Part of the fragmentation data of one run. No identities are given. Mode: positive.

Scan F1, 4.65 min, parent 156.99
ABUNDANT (>30%): 74.9381 106.9922 115.9642 125.0026
LESS ABUNDANT (10-30%): 97.0079 133.9746
LOW ABUNDANCE (<10%): 78.9975 92.9484

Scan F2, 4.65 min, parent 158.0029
ABUNDANT (>30%): 97.0079 106.9922 125.0026
LESS ABUNDANT (10-30%): 55.9351 78.9975 115.9642 128.9507
LOW ABUNDANCE (<10%): 74.9380 92.9485 102.0917 117.9596 133.9745 135.9452 146.9612

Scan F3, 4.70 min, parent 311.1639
ABUNDANT (>30%): 265.1585 267.1743 311.1640
LESS ABUNDANT (10-30%): 98.0968 171.0804 197.0957 211.1118 224.1197 225.1268
LOW ABUNDANCE (<10%): 95.0859 145.0649 195.0804 209.1160 268.1776

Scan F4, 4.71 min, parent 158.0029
ABUNDANT (>30%): 97.0079 106.9922 125.0026
LESS ABUNDANT (10-30%): 55.9351 78.9975 115.9643 128.9508
LOW ABUNDANCE (<10%): 74.9381 76.9335 102.0916 117.9596 133.9746 135.9454

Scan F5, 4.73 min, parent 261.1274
ABUNDANT (>30%): 246.1036 261.1273
LOW ABUNDANCE (<10%): 192.9624 218.1091 231.0808 233.1328 243.1158 245.0972 247.1074

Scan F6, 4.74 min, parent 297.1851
ABUNDANT (>30%): 111.0807 159.0804 185.0961 197.0962 199.1116 211.1117 223.1116 279.1741 297.1848
LESS ABUNDANT (10-30%): 95.0859 161.0960 173.0960 213.1273 237.1273

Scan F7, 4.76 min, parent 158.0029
ABUNDANT (>30%): 97.0080 106.9923 125.0027
LESS ABUNDANT (10-30%): 74.9381 78.9976 115.9643 117.9598 128.9509
LOW ABUNDANCE (<10%): 55.9351 76.9335 102.0917 133.9747 135.9454 146.9613

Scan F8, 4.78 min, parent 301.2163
ABUNDANT (>30%): 95.0859 105.0700 107.0858 109.1014 133.1013 145.1014 149.0597 175.1116 199.1118 199.1480 218.1262 255.2106 283.2055 301.2148

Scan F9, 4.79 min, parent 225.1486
ABUNDANT (>30%): 55.0549 97.1015 127.0391 165.1273
LESS ABUNDANT (10-30%): 69.0704 123.0805 123.1171 127.0755 139.0752 147.1169 151.1115 153.0908 175.1117 193.1218

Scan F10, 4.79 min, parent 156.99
ABUNDANT (>30%): 74.9380 106.9921 115.9642 125.0025
LESS ABUNDANT (10-30%): 97.0079 133.9745
LOW ABUNDANCE (<10%): 78.9975 92.9484

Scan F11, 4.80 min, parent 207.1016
ABUNDANT (>30%): 161.0959 189.0909
LESS ABUNDANT (10-30%): 115.9642 184.9690 207.1014
LOW ABUNDANCE (<10%): 133.1011 133.9745 143.0851 162.0996 179.1065 190.0943

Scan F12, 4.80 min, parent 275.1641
ABUNDANT (>30%): 119.0493 119.0857 131.0855 133.1013 145.1012 187.1479 275.1637
LESS ABUNDANT (10-30%): 81.0704 93.0702 95.0860 105.0700 107.0860 159.1165 215.1427

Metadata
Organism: Euphorbiaceae
MS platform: Q-Exactive Plus
Preparation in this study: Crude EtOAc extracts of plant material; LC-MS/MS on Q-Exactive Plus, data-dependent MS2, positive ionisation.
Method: Q-Exactive Plus, ddMS2, positive mode
Material: plant crude extract
Extract: ethyl acetate
Setting: New Caledonia
Title: New Caledonian Euphorbiaceae part2
